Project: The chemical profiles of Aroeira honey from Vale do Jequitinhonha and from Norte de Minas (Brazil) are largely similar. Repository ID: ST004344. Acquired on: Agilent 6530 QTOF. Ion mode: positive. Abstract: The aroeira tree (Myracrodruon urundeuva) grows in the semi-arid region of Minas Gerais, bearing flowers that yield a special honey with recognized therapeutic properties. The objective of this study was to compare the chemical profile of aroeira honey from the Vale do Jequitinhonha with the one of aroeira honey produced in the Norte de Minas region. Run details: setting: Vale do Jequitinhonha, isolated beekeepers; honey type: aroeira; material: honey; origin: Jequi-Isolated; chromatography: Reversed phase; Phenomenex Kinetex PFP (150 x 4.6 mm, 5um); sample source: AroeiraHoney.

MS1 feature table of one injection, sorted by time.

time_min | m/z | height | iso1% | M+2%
4.57 | 315.157 | 1.4e3 | - | -
4.57 | 112.954 | 1.3e3 | - | -
4.57 | 124.965 | 1.1e3 | - | -
4.58 | 265.022 | 1.0e3 | - | -
4.58 | 243.943 | 8.4e2 | - | -
4.59 | 134.893 | 2.3e3 | - | -
4.59 | 120.907 | 1.2e3 | - | -
4.59 | 445.801 | 1.2e3 | - | -
4.59 | 234.908 | 9.4e2 | - | -
4.59 | 255.270 | 8.7e2 | - | -
4.60 | 149.058 | 1.9e3 | - | -
4.60 | 102.944 | 1.2e3 | - | -
4.61 | 297.241 | 1.8e3 | - | -
4.61 | 188.880 | 8.6e2 | - | -
4.61 | 316.992 | 1.1e3 | - | -
4.61 | 223.065 | 9.5e2 | - | -
4.62 | 279.160 | 1.6e3 | - | -
4.62 | 152.981 | 1.5e3 | - | -
4.62 | 218.933 | 1.3e3 | - | -
4.62 | 441.804 | 1.1e3 | 47 | -
4.63 | 122.054 | 1.2e3 | - | -
4.63 | 109.103 | 8.2e2 | - | -
4.64 | 130.063 | 1.1e3 | - | -
4.65 | 382.148 | 1.5e3 | - | -
4.65 | 265.026 | 8.9e2 | - | -
4.66 | 245.079 | 1.2e3 | - | -
4.68 | 316.997 | 1.1e3 | - | -
4.68 | 115.038 | 9.9e2 | - | -
4.68 | 110.955 | 9.1e2 | - | -
4.69 | 149.057 | 1.8e3 | - | -
4.69 | 114.948 | 1.1e3 | - | -
4.69 | 154.976 | 8.8e2 | - | -
4.70 | 207.034 | 1.2e3 | - | -
4.71 | 235.169 | 1.0e3 | - | -
4.72 | 280.121 | 1.1e3 | - | -
4.72 | 109.100 | 1.1e3 | - | -
4.72 | 218.935 | 8.4e2 | - | -
4.73 | 216.940 | 1.2e3 | - | -
4.74 | 441.800 | 1.3e3 | 37 | -
4.74 | 309.123 | 9.7e2 | - | -
4.74 | 216.123 | 9.2e2 | - | -
4.75 | 300.143 | 1.3e3 | - | -
4.75 | 174.992 | 1.1e3 | - | -
4.76 | 126.963 | 9.7e2 | - | -
4.77 | 255.269 | 1.3e3 | - | -
4.77 | 345.138 | 2.8e3 | 19 | -
4.77 | 156.960 | 9.0e2 | - | -
4.79 | 419.312 | 1.0e3 | - | -
4.79 | 142.906 | 9.2e2 | - | -
4.80 | 329.174 | 1.5e3 | - | -
4.80 | 170.996 | 1.2e3 | - | -
4.80 | 104.010 | 1.0e3 | - | -
4.81 | 198.933 | 1.0e3 | - | -
4.81 | 113.060 | 8.3e2 | - | -
4.82 | 149.062 | 1.5e3 | - | -
4.82 | 219.076 | 1.3e3 | - | -
4.82 | 219.048 | 1.1e3 | - | -
4.82 | 151.029 | 1.0e3 | - | -
4.82 | 280.119 | 1.4e3 | - | -
4.82 | 154.975 | 9.5e2 | - | -
4.82 | 213.185 | 8.7e2 | - | -
4.82 | 111.045 | 8.6e2 | - | -
4.83 | 366.117 | 1.5e3 | - | -
4.83 | 236.150 | 1.3e3 | - | -
4.83 | 258.136 | 1.2e3 | - | -
4.83 | 104.958 | 9.5e2 | - | -
4.83 | 303.145 | 9.5e2 | - | -
4.83 | 259.065 | 9.4e2 | - | -
4.84 | 265.023 | 9.2e2 | - | -
4.84 | 107.084 | 8.2e2 | - | -
4.85 | 127.073 | 1.2e3 | - | -
4.85 | 128.050 | 1.1e3 | - | -
4.85 | 132.004 | 8.8e2 | - | -
4.86 | 132.102 | 1.3e3 | - | -
4.86 | 180.974 | 8.3e2 | - | -
4.87 | 441.802 | 1.3e3 | - | -
4.87 | 234.908 | 1.1e3 | - | -
4.87 | 194.117 | 9.7e2 | - | -
4.87 | 223.096 | 9.3e2 | - | -
4.87 | 123.116 | 9.0e2 | - | -
4.88 | 109.067 | 9.9e2 | - | -
4.88 | 126.969 | 9.4e2 | - | -
4.88 | 188.879 | 8.9e2 | - | -
4.88 | 135.045 | 8.6e2 | - | -
4.88 | 280.118 | 2.0e3 | - | -
4.88 | 230.139 | 1.4e3 | - | -
4.88 | 148.039 | 1.1e3 | - | -
4.88 | 154.907 | 8.5e2 | - | -
4.89 | 308.113 | 2.4e3 | - | -
4.89 | 115.934 | 9.6e2 | - | -
4.89 | 216.940 | 8.8e2 | - | -
4.90 | 109.064 | 1.6e3 | - | -
4.90 | 298.128 | 1.1e3 | - | -
4.90 | 218.934 | 8.7e2 | - | -
4.91 | 309.122 | 1.3e3 | - | -
4.91 | 150.111 | 1.2e3 | - | -
4.92 | 234.149 | 1.8e3 | - | -
4.92 | 382.146 | 1.3e3 | - | -
4.92 | 279.163 | 1.2e3 | - | -
4.93 | 366.115 | 1.5e3 | - | -
4.93 | 167.033 | 1.2e3 | - | -
4.93 | 223.062 | 8.4e2 | - | -
4.94 | 141.002 | 1.9e3 | - | -
4.94 | 148.044 | 8.9e2 | - | -
4.95 | 279.158 | 1.4e3 | - | -
4.95 | 328.131 | 1.2e3 | - | -
4.95 | 142.906 | 8.8e2 | - | -
4.97 | 120.053 | 1.7e3 | - | -
4.97 | 328.126 | 1.1e3 | - | -
4.97 | 218.930 | 8.7e2 | - | -
4.98 | 107.049 | 1.8e3 | - | -
4.98 | 365.105 | 1.6e3 | - | -
4.98 | 220.029 | 1.3e3 | - | -
4.98 | 311.115 | 1.1e3 | - | -
4.99 | 243.941 | 8.5e2 | - | -
4.99 | 143.033 | 8.3e2 | - | -
4.99 | 329.085 | 1.4e3 | - | -
4.99 | 190.062 | 9.0e2 | - | -
4.99 | 295.158 | 8.7e2 | - | -
5.00 | 109.066 | 2.0e3 | - | -
5.00 | 140.957 | 2.0e3 | - | -
5.00 | 103.055 | 1.5e3 | - | -
5.00 | 318.005 | 8.8e2 | - | -
5.00 | 135.077 | 8.5e2 | - | -
5.01 | 118.065 | 1.8e3 | - | -
5.01 | 140.954 | 1.6e3 | - | -
5.01 | 300.146 | 1.5e3 | - | -
5.01 | 226.046 | 9.2e2 | - | -
5.02 | 137.061 | 2.2e3 | - | -
5.02 | 122.026 | 1.0e3 | - | -
5.03 | 149.055 | 1.9e3 | - | -
5.03 | 414.270 | 1.1e3 | - | -
5.04 | 282.134 | 2.1e3 | 24 | -
5.04 | 124.961 | 9.5e2 | - | -
5.04 | 219.047 | 9.2e2 | - | -
5.04 | 311.142 | 9.1e2 | - | -
5.05 | 391.289 | 1.1e3 | - | -
5.05 | 194.118 | 1.1e3 | - | -
5.05 | 152.058 | 9.2e2 | - | -
5.06 | 300.144 | 1.6e3 | - | -
5.06 | 156.924 | 8.4e2 | - | -
5.07 | 382.145 | 1.0e3 | - | -
5.08 | 301.189 | 1.2e3 | - | -
5.09 | 277.148 | 3.0e3 | - | -
5.09 | 104.009 | 1.0e3 | - | -
5.10 | 124.041 | 1.1e3 | - | -
5.10 | 157.008 | 9.6e2 | - | -
5.10 | 234.910 | 8.5e2 | - | -
5.11 | 258.135 | 1.8e3 | - | -
5.11 | 273.183 | 8.9e2 | - | -
5.11 | 261.043 | 8.2e2 | - | -
5.12 | 128.951 | 2.9e3 | - | -
5.12 | 113.962 | 1.4e3 | - | -
5.12 | 382.147 | 1.3e3 | - | -
5.12 | 248.150 | 1.1e3 | - | -
5.13 | 230.140 | 1.7e3 | - | -
5.14 | 152.905 | 2.0e3 | - | -
5.14 | 144.102 | 1.2e3 | - | -
5.14 | 170.997 | 1.2e3 | - | -
5.14 | 254.996 | 9.2e2 | - | -
5.14 | 134.943 | 8.8e2 | - | -
5.14 | 441.297 | 8.6e2 | - | -
5.14 | 156.921 | 8.5e2 | - | -
5.14 | 245.079 | 8.4e2 | - | -
5.15 | 315.156 | 1.6e3 | - | -
5.15 | 233.134 | 9.3e2 | - | -
5.16 | 391.282 | 1.5e3 | - | -
5.16 | 265.022 | 1.1e3 | - | -
5.17 | 244.942 | 2.2e3 | - | -
5.17 | 393.294 | 1.0e3 | - | -
5.17 | 124.964 | 9.1e2 | - | -
5.18 | 207.032 | 1.4e3 | - | -
5.18 | 295.163 | 1.2e3 | - | -
5.19 | 140.956 | 1.8e3 | - | -
5.19 | 150.113 | 1.3e3 | - | -
5.19 | 233.137 | 8.4e2 | - | -
5.20 | 161.061 | 1.6e3 | - | -
5.20 | 189.066 | 1.3e3 | - | -
5.21 | 265.026 | 9.2e2 | - | -
5.21 | 488.176 | 8.7e2 | - | -
5.22 | 218.933 | 8.6e2 | - | -
5.23 | 506.186 | 2.6e3 | 28 | -
5.23 | 316.130 | 9.5e2 | - | -
5.23 | 120.907 | 8.7e2 | - | -
5.24 | 152.066 | 8.9e2 | - | -
5.25 | 137.964 | 1.3e3 | - | -
5.25 | 121.100 | 1.1e3 | - | -
5.25 | 102.945 | 9.9e2 | - | -
5.26 | 136.061 | 1.1e3 | - | -
5.26 | 308.110 | 8.3e2 | - | -
5.26 | 140.958 | 1.8e3 | - | -
5.26 | 152.980 | 1.5e3 | - | -
5.26 | 107.071 | 1.1e3 | - | -
5.26 | 175.088 | 1.0e3 | - | -
5.26 | 265.021 | 9.6e2 | - | -
5.26 | 110.956 | 8.8e2 | - | -
5.27 | 194.117 | 1.2e3 | - | -
5.27 | 105.034 | 1.2e3 | - | -
5.28 | 160.110 | 8.5e2 | - | -
5.29 | 150.092 | 1.8e3 | - | -
